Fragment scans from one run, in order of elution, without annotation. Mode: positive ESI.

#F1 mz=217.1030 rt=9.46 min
mz;INTENSITY
107.060;9
151.939;5
193.060;4
199.165;9
215.133;7
217.104;100

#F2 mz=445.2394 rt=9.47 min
mz;INTENSITY
113.057;4
152.050;6
277.144;7
289.294;4
359.028;5
371.228;4
372.236;5
389.995;5
399.231;11
400.243;5
417.376;6
443.255;8
443.328;43
443.375;6
445.238;100

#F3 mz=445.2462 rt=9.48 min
mz;INTENSITY
89.062;7
125.977;5
141.066;4
168.051;5
201.132;6
307.299;5
324.183;5
343.772;5
358.002;5
360.927;5
369.280;6
399.231;16
400.259;4
425.119;4
443.085;5
443.334;64
445.240;100

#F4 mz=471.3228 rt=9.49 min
mz;INTENSITY
108.041;38
129.041;28
137.006;24
165.094;33
203.050;24
221.120;31
265.254;29
299.260;29
326.992;35
371.243;23
425.722;31
451.354;29
468.270;24
469.110;27
469.209;23
469.237;29
469.284;24
469.322;100

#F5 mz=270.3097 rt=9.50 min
mz;INTENSITY
97.065;100

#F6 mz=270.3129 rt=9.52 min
mz;INTENSITY
82.944;4
85.101;4
95.089;6
111.112;4
133.096;4
179.106;3
189.114;4
212.249;7
270.313;100

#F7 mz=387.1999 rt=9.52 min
mz;INTENSITY
80.949;3
81.070;3
168.072;3
176.030;4
223.061;4
225.051;4
239.165;3
315.180;8
341.192;9
348.934;3
385.256;18
385.323;4
387.198;100

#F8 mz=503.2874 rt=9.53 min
mz;INTENSITY
87.046;7
89.061;13
123.088;4
268.292;4
399.232;11
400.230;4
419.013;4
427.299;8
430.212;6
438.189;4
457.282;14
459.344;7
464.943;4
500.390;4
501.314;12
501.334;15
501.423;5
503.280;100

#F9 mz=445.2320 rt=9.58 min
mz;INTENSITY
149.023;13
191.103;14
203.182;17
223.066;14
279.129;22
371.173;14
399.236;39
426.327;11
427.343;11
430.344;11
442.336;16
443.202;15
443.300;100

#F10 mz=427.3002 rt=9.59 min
mz;INTENSITY
90.977;5
133.048;6
162.055;6
173.131;4
181.044;7
303.222;4
312.190;5
320.272;5
411.272;6
422.424;4
425.270;4
425.495;10
427.306;100

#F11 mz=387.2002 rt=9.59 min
mz;INTENSITY
187.057;4
197.124;6
227.087;5
233.049;4
262.224;4
304.973;8
341.190;18
345.237;5
384.719;5
385.248;45
385.333;7
387.200;100

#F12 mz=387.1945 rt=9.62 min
mz;INTENSITY
82.944;7
140.112;6
148.980;8
264.329;7
266.995;6
283.152;4
284.152;4
309.215;5
338.348;5
339.284;6
339.348;8
367.071;8
385.252;55
385.296;22
387.200;100

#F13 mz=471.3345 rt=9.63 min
mz;INTENSITY
87.041;3
140.072;3
141.162;2
147.114;3
155.081;3
175.020;4
199.136;3
204.171;3
212.237;4
265.967;4
300.039;4
304.038;4
415.811;3
425.042;3
425.268;3
469.288;4
469.334;3
471.329;100

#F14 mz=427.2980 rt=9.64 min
mz;INTENSITY
90.976;60
123.116;56
149.091;58
165.090;100
177.104;63
191.104;38
201.167;46
214.057;42
227.995;60
260.974;35
294.131;63
317.275;33
361.034;42
367.173;33
392.202;35
425.214;58
425.279;77
425.486;33

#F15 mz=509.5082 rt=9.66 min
mz;INTENSITY
111.074;8
171.084;6
204.131;7
226.215;11
253.271;8
254.177;6
254.247;52
255.249;10
271.274;17
281.291;14
282.284;47
283.281;14
293.166;7
339.289;6
492.475;8
507.329;12
507.482;7
509.505;100

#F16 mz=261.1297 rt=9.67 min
mz;INTENSITY
213.109;6
246.047;6
258.166;5
261.130;100

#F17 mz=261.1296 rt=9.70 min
mz;INTENSITY
229.106;7
233.116;7
261.128;100

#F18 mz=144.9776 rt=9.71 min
mz;INTENSITY
121.966;100
123.962;6
131.963;25
144.980;16

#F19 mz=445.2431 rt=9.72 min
mz;INTENSITY
85.103;4
114.071;5
165.096;4
215.053;3
266.257;3
300.001;4
341.181;2
342.199;4
359.204;3
360.950;3
399.229;13
443.296;37
443.333;33
445.240;100

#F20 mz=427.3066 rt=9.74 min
mz;INTENSITY
90.979;5
163.106;5
184.980;4
243.170;4
283.166;5
283.190;5
369.130;3
381.263;4
385.162;6
387.000;6
390.125;4
412.297;5
425.212;3
425.286;7
427.306;100

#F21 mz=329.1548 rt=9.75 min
mz;INTENSITY
89.060;9
90.976;8
133.098;7
162.904;6
212.161;11
260.019;5
281.899;6
283.157;5
284.153;7
284.905;10
286.306;8
327.103;7
327.208;7
327.235;7
327.262;7
329.158;100

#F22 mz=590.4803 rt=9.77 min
mz;INTENSITY
154.078;10
177.168;9
246.237;7
281.293;10
283.262;8
310.307;12
353.224;12
365.306;8
443.337;9
545.361;12
546.088;10
587.420;25
587.550;54
587.657;10
588.393;32
588.555;44
588.882;14
590.475;100

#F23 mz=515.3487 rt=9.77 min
mz;INTENSITY
215.050;5
216.921;4
229.110;7
256.252;3
257.262;4
284.254;5
327.226;4
406.766;4
419.228;4
429.176;4
472.238;4
473.290;4
500.094;6
512.494;5
513.228;8
513.331;5
513.368;4
515.355;100

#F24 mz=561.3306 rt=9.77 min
mz;INTENSITY
109.106;4
117.090;4
227.197;4
255.230;4
282.283;13
310.311;14
337.188;5
350.318;4
393.217;6
415.249;5
484.955;5
515.314;16
529.515;4
558.469;4
559.294;6
559.380;100
559.520;42
561.326;73

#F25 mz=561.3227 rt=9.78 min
mz;INTENSITY
262.068;8
282.274;12
309.338;8
310.314;17
327.314;8
327.336;6
329.284;6
416.262;9
457.277;6
469.304;6
503.295;6
515.002;10
515.311;21
559.195;7
559.382;100
559.462;8
559.503;16
561.321;86

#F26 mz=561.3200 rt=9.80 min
mz;INTENSITY
87.027;4
102.036;4
113.038;3
118.096;3
217.198;3
223.102;3
243.123;3
282.276;4
299.303;3
310.317;12
320.178;4
397.187;3
467.376;3
515.315;8
559.308;9
559.381;100
559.522;18
561.328;72

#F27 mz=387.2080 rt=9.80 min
mz;INTENSITY
80.949;31
97.045;29
208.091;22
225.046;18
327.097;19
341.206;32
371.221;33
385.195;14
385.253;100
385.293;36
385.387;15

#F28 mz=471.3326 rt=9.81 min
mz;INTENSITY
80.948;9
119.084;5
137.007;7
329.234;8
354.274;6
368.346;5
400.884;7
409.880;6
422.475;6
450.327;4
468.266;6
468.319;9
468.359;11
469.190;5
469.299;5
471.331;100

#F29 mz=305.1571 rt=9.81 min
mz;INTENSITY
303.105;12
303.138;4
303.312;5
305.155;100

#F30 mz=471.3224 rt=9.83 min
mz;INTENSITY
80.945;4
262.066;4
363.170;3
369.122;3
388.920;3
393.104;3
407.126;3
409.184;4
411.187;4
416.427;3
423.333;3
464.935;2
468.266;3
468.356;3
469.315;6
471.328;100

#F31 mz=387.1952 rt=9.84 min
mz;INTENSITY
98.105;6
140.110;4
159.100;5
187.146;5
215.026;4
225.107;5
241.104;4
296.196;3
341.187;11
342.192;5
367.244;6
371.230;5
372.230;4
385.218;3
385.256;24
387.199;100

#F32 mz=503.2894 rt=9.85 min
mz;INTENSITY
157.020;31
158.963;28
165.115;35
181.087;45
184.887;32
219.909;36
236.990;26
265.023;26
266.971;35
335.036;36
399.243;23
401.380;22
457.289;41
458.290;30
501.017;23
501.340;100
501.379;72

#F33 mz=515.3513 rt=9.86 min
mz;INTENSITY
249.011;4
256.255;7
273.139;4
275.204;6
283.262;6
291.796;3
433.819;6
490.963;4
512.416;5
512.494;10
513.356;8
513.409;3
513.532;6
515.354;100

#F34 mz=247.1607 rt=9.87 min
mz;INTENSITY
79.055;3
83.057;4
108.078;3
124.087;100
125.087;6
148.086;17
149.077;2
206.140;3
230.236;4

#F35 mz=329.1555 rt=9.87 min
mz;INTENSITY
90.978;18
158.956;5
226.193;13
259.106;6
283.148;13
310.314;5
327.141;16
327.203;4
327.387;5
329.157;100

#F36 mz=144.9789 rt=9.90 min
mz;INTENSITY
107.072;4
121.965;100
131.960;13
144.981;27

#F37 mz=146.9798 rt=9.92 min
mz;INTENSITY
105.070;7
121.962;16
123.963;100
124.966;12
146.980;36

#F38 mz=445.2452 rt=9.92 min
mz;INTENSITY
90.975;4
187.027;4
245.071;3
278.922;5
330.353;7
341.189;3
399.228;12
400.235;3
414.978;3
442.728;6
443.008;4
443.305;22
443.337;27
445.239;100

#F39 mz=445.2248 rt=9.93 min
mz;INTENSITY
107.966;20
177.110;15
213.101;17
273.147;11
274.996;18
341.196;15
346.195;18
354.235;25
379.314;11
399.230;82
404.977;10
430.096;13
443.209;23
443.303;100

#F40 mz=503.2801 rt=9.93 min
mz;INTENSITY
87.055;31
89.057;33
243.109;29
252.861;37
303.164;24
317.032;40
317.258;33
355.251;41
427.298;27
436.964;25
445.239;29
457.280;53
461.215;29
500.293;36
500.325;32
500.366;40
501.326;91
501.389;100

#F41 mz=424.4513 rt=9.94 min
mz;INTENSITY
90.977;6
99.114;5
107.065;5
127.144;5
171.137;4
185.188;6
257.079;5
284.171;4
354.904;4
359.174;4
360.838;5
375.148;6
379.305;13
390.029;5
421.662;7
422.220;6
422.256;6
424.454;100

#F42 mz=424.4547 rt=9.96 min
mz;INTENSITY
90.975;11
109.059;4
195.118;4
223.109;6
254.036;3
256.265;4
275.158;3
315.184;4
319.299;3
355.056;3
355.187;3
377.330;8
381.251;3
406.329;4
406.988;3
422.318;4
422.351;6
424.451;100

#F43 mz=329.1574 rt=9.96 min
mz;INTENSITY
90.975;7
91.053;8
146.919;12
151.113;6
180.911;7
193.048;8
225.111;12
271.853;8
282.948;10
285.308;5
287.315;7
294.195;7
327.167;11
327.214;5
329.158;100

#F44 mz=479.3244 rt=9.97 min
mz;INTENSITY
98.985;11
238.814;5
261.222;8
276.871;5
293.054;6
308.905;7
311.136;10
344.951;5
419.008;7
420.243;6
423.962;6
437.262;6
459.280;5
465.376;11
476.293;6
477.224;6
477.306;7
479.322;100

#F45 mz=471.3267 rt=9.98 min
mz;INTENSITY
158.963;5
171.111;5
184.980;6
230.743;4
242.285;3
263.989;5
355.090;4
361.031;4
415.074;5
419.232;5
422.924;3
426.318;5
468.360;4
468.475;4
468.534;4
469.182;6
471.325;100

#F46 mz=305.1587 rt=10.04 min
mz;INTENSITY
79.053;8
80.948;8
114.062;5
148.114;8
227.200;9
231.082;7
247.232;6
268.175;5
303.100;5
303.303;15
305.158;100

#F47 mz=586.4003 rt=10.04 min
mz;INTENSITY
80.945;15
123.116;21
185.089;23
226.950;15
242.255;18
255.000;22
429.229;18
432.018;17
519.259;22
520.412;15
539.122;25
540.397;15
583.375;41
583.873;22
584.272;15
584.377;26
584.555;16
586.400;100

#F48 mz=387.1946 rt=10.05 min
mz;INTENSITY
82.945;6
179.128;6
181.081;7
246.990;4
267.160;6
295.183;12
304.978;8
341.183;5
341.293;4
385.258;43
385.287;22
385.333;6
387.196;100

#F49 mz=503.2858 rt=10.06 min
mz;INTENSITY
117.960;4
135.003;4
143.068;7
159.084;4
254.040;4
335.874;5
409.099;5
445.232;3
446.980;5
457.240;5
457.287;8
457.886;4
458.267;10
487.010;4
501.338;12
501.375;11
501.423;4
503.282;100

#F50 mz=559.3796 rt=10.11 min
mz;INTENSITY
124.085;4
133.100;5
205.102;6
209.112;4
241.114;5
261.168;6
299.055;6
355.899;5
371.221;4
390.149;6
457.287;6
515.309;10
529.763;6
556.391;9
556.526;9
557.373;10
557.404;7
559.382;100

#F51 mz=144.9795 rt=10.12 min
mz;INTENSITY
121.965;100
122.965;3
131.962;24
144.980;23

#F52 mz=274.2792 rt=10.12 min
mz;INTENSITY
204.985;100

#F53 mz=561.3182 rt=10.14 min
mz;INTENSITY
89.057;4
226.948;4
251.779;4
282.274;7
285.126;4
310.300;4
311.264;4
323.195;3
341.211;5
457.272;6
515.312;14
524.357;4
549.425;4
558.524;5
559.325;5
559.384;100
559.514;37
561.326;97

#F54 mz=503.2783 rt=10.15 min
mz;INTENSITY
90.975;4
299.147;3
311.202;4
334.770;4
400.253;3
434.971;3
437.192;5
438.210;5
457.226;3
457.280;17
462.967;3
476.482;3
481.000;3
488.281;3
501.267;3
501.337;5
501.380;4
503.281;100

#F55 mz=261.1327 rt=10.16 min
mz;INTENSITY
90.974;6
124.085;7
159.057;5
163.068;4
225.140;3
261.130;100

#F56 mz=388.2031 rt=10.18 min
mz;INTENSITY
97.107;15
283.157;11
320.000;17
341.127;13
341.197;70
342.197;31
369.275;12
372.218;10
386.079;16
386.256;38
386.291;11
386.359;13
388.206;100

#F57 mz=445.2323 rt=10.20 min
mz;INTENSITY
123.119;23
217.027;24
217.051;24
217.118;23
218.920;40
256.160;31
275.868;35
359.022;23
384.974;25
399.234;96
400.231;20
442.342;44
443.148;26
443.252;21
443.297;100
443.333;84
443.434;24
443.487;22

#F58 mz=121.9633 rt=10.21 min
mz;INTENSITY
84.061;8
121.965;100

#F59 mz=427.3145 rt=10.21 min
mz;INTENSITY
90.975;45
167.055;55
190.898;64
191.107;100
235.170;68
245.121;60
327.943;79
358.279;40
361.225;75
382.991;34
383.681;34
385.962;40
404.984;49
425.215;36
425.292;70
425.389;60

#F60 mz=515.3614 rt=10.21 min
mz;INTENSITY
101.061;7
157.084;4
170.966;4
181.042;4
208.961;5
283.241;3
336.792;3
369.043;3
376.936;3
378.274;3
383.046;3
383.852;5
453.251;3
492.250;4
512.502;8
513.372;6
513.425;4
515.355;100

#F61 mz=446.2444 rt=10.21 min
mz;INTENSITY
90.977;21
98.918;13
118.918;15
139.075;12
277.141;17
287.138;11
336.987;22
341.208;18
353.232;13
399.235;80
401.254;14
443.304;100
444.304;32
444.493;11
446.247;85

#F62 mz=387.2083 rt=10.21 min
mz;INTENSITY
80.947;8
168.081;13
174.024;19
216.919;6
261.106;12
283.156;10
285.174;11
296.338;8
318.989;6
329.136;9
340.352;12
341.191;29
357.203;9
385.168;17
385.253;100
385.289;32

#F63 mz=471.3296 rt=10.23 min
mz;INTENSITY
216.102;3
264.169;3
300.099;3
302.235;3
335.116;4
400.901;4
426.284;4
427.303;3
444.974;5
452.763;5
466.095;3
468.261;5
469.211;5
469.308;3
471.329;100

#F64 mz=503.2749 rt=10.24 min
mz;INTENSITY
157.119;5
198.023;4
219.926;5
319.142;5
334.363;5
343.172;5
399.250;6
408.352;8
411.266;5
433.992;4
437.075;4
457.266;16
458.282;8
479.875;7
501.302;8
501.334;8
501.381;6
503.281;100

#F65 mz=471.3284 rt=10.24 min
mz;INTENSITY
119.085;4
177.086;4
254.992;3
270.299;4
303.041;3
326.823;3
330.988;3
339.253;3
411.002;3
431.007;4
448.999;3
453.327;3
468.257;2
469.250;5
469.302;2
471.328;100

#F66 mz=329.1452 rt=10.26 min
mz;INTENSITY
87.042;41
106.085;46
155.067;64
158.967;39
162.985;57
207.126;29
327.382;100

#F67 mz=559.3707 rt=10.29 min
mz;INTENSITY
87.044;48
124.081;50
139.040;64
149.136;45
158.972;61
281.289;45
335.949;45
403.052;45
433.379;46
438.825;52
474.011;64
474.279;48
514.969;100
515.324;66
516.326;70
519.445;59
556.381;89
557.406;88

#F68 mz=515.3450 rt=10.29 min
mz;INTENSITY
177.114;59
222.217;41
256.269;63
261.249;49
274.281;37
283.230;41
291.988;34
320.275;36
367.804;37
411.266;37
427.028;56
429.208;39
460.376;71
467.372;47
469.309;85
471.798;51
512.508;66
513.372;100

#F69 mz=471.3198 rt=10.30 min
mz;INTENSITY
147.115;3
151.110;3
175.104;4
221.130;3
296.258;4
313.159;2
320.945;3
334.062;3
337.061;3
367.074;2
386.966;5
411.212;4
469.060;2
469.229;3
469.284;2
469.360;6
469.566;5
471.326;100

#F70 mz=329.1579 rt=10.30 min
mz;INTENSITY
86.061;7
90.977;13
135.117;8
158.962;5
160.111;8
162.996;9
231.123;10
266.118;7
283.148;11
284.151;10
327.153;10
327.209;12
327.378;7
329.154;100

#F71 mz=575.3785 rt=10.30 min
mz;INTENSITY
106.964;8
122.934;7
238.972;8
297.009;10
353.264;9
437.204;7
485.303;12
487.981;15
510.864;10
517.338;9
521.159;11
523.528;6
529.363;8
572.333;8
572.416;8
573.364;100
573.447;10
575.378;62

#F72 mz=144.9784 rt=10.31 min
mz;INTENSITY
117.979;2
121.965;100
131.960;13
144.981;24

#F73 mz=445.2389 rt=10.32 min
mz;INTENSITY
209.960;5
216.899;3
272.896;4
278.063;4
345.211;4
376.995;3
385.198;3
386.410;5
393.120;6
399.229;15
401.022;6
403.183;4
404.970;7
443.305;25
445.241;100

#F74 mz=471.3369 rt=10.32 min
mz;INTENSITY
89.058;62
90.975;55
223.168;64
260.960;48
314.908;62
400.999;79
402.016;93
413.971;50
468.719;48
469.305;100

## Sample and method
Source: Homo sapiens
Instrument: maXis impact HD
This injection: extract: 90% ethanol-water; material: stool (fecal swab); method: reverse-phase C18 LC-MS, maXis Impact HD qTOF
Study: American Gut Phase 1 - Metabolomics
Keywords: human, stool, fecal, metabolome
